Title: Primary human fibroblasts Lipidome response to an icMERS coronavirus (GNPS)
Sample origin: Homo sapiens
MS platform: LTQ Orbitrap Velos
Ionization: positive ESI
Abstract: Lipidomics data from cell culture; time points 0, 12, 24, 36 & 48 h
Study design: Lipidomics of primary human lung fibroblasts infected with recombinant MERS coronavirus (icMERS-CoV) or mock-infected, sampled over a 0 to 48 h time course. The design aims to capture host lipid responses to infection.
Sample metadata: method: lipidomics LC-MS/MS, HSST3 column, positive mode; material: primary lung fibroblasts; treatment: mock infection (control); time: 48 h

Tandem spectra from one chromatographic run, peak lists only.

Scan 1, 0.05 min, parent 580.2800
Ion m/z & Int. \\
139.0098 & 24 \\
463.3303 & 31 \\
491.0595 & 30 \\
495.0612 & 26 \\
517.3429 & 50 \\
519.1749 & 27 \\
520.2853 & 61 \\
521.0583 & 57 \\
525.7574 & 26 \\
535.3877 & 58 \\
545.7913 & 28 \\
562.3425 & 100 \\
563.3419 & 90 \\
564.2529 & 61 \\

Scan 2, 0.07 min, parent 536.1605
Ion m/z & Int. \\
149.0443 & 52 \\
167.0548 & 15 \\
221.0833 & 10 \\
223.0628 & 10 \\
239.0941 & 6 \\
281.0502 & 61 \\
299.0608 & 100 \\
326.9647 & 5 \\
341.0169 & 9 \\
344.9751 & 21 \\
359.0273 & 17 \\
415.0351 & 48 \\

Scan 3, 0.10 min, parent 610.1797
Ion m/z & Int. \\
149.0444 & 16 \\
167.0552 & 5 \\
221.0835 & 25 \\
239.0940 & 16 \\
281.0504 & 12 \\
285.0089 & 26 \\
299.0610 & 22 \\
344.9756 & 4 \\
355.0688 & 100 \\
400.9837 & 10 \\
415.0352 & 10 \\
418.9943 & 7 \\

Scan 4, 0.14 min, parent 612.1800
Ion m/z & Int. \\
149.0443 & 21 \\
221.0832 & 28 \\
223.0798 & 12 \\
239.0938 & 17 \\
281.0495 & 11 \\
285.0086 & 22 \\
287.0057 & 16 \\
299.0611 & 19 \\
301.0583 & 15 \\
355.0685 & 62 \\
356.0695 & 34 \\
357.0663 & 100 \\
402.9814 & 11 \\
417.0341 & 11 \\

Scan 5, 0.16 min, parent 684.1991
Ion m/z & Int. \\
149.0443 & 46 \\
167.0547 & 14 \\
221.0833 & 36 \\
225.0419 & 40 \\
239.0939 & 24 \\
281.0500 & 13 \\
285.0085 & 34 \\
299.0607 & 23 \\
341.0166 & 48 \\
355.0686 & 33 \\
359.0273 & 100 \\
400.9821 & 13 \\
418.9948 & 10 \\
429.0880 & 7 \\

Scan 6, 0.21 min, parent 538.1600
Ion m/z & Int. \\
149.0443 & 76 \\
151.0410 & 19 \\
167.0550 & 24 \\
221.0835 & 12 \\
281.0503 & 48 \\
282.0504 & 21 \\
283.0476 & 56 \\
299.0608 & 83 \\
300.0611 & 38 \\
301.0580 & 100 \\
346.9728 & 28 \\
361.0245 & 20 \\
416.0359 & 13 \\
417.0335 & 79 \\

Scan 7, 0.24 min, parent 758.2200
Ion m/z & Int. \\
149.0442 & 44 \\
167.0551 & 11 \\
221.0835 & 32 \\
225.0421 & 23 \\
239.0937 & 19 \\
281.0500 & 56 \\
299.0608 & 100 \\
341.0166 & 30 \\
344.9743 & 10 \\
355.0684 & 44 \\
359.0271 & 59 \\
415.0351 & 57 \\
429.0871 & 33 \\
503.1061 & 15 \\

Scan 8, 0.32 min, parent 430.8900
Ion m/z & Int. \\
208.9333 & 11 \\
210.9647 & 5 \\
318.8946 & 47 \\
320.9176 & 100 \\
340.9817 & 5 \\
342.0567 & 7 \\
343.0573 & 28 \\
385.2822 & 5 \\
413.0621 & 24 \\
414.0892 & 5 \\

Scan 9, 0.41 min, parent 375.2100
Ion m/z & Int. \\
172.1891 & 9 \\
191.1272 & 9 \\
262.9488 & 13 \\
265.0414 & 9 \\
287.1880 & 11 \\
289.0975 & 9 \\
290.9487 & 9 \\
293.2075 & 9 \\
294.3557 & 8 \\
295.2316 & 8 \\
330.9970 & 21 \\
339.2321 & 14 \\
357.0792 & 100 \\
358.0559 & 50 \\

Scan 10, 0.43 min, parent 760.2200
Ion m/z & Int. \\
149.0445 & 82 \\
221.0836 & 41 \\
281.0500 & 63 \\
299.0610 & 100 \\
300.0609 & 31 \\
301.0574 & 54 \\
341.0169 & 30 \\
355.0680 & 54 \\
357.0663 & 34 \\
359.0276 & 64 \\
361.0256 & 40 \\
415.0352 & 38 \\
417.0338 & 61 \\
431.0845 & 34 \\

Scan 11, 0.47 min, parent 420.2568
Ion m/z & Int. \\
127.0806 & 8 \\
155.1247 & 8 \\
292.2133 & 7 \\
307.3651 & 9 \\
342.7124 & 9 \\
347.1713 & 10 \\
361.0536 & 23 \\
363.2361 & 14 \\
377.3539 & 9 \\
378.1219 & 7 \\
391.3593 & 15 \\
403.3224 & 100 \\
404.3346 & 31 \\
415.0671 & 9 \\

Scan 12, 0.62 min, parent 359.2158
Ion m/z & Int. \\
123.0903 & 7 \\
195.0226 & 7 \\
213.1132 & 7 \\
255.1559 & 21 \\
271.1298 & 46 \\
298.9724 & 30 \\
301.0628 & 15 \\
313.2972 & 23 \\
314.1291 & 7 \\
315.2585 & 14 \\
317.0897 & 14 \\
318.0215 & 7 \\
341.1439 & 100 \\
342.0993 & 62 \\
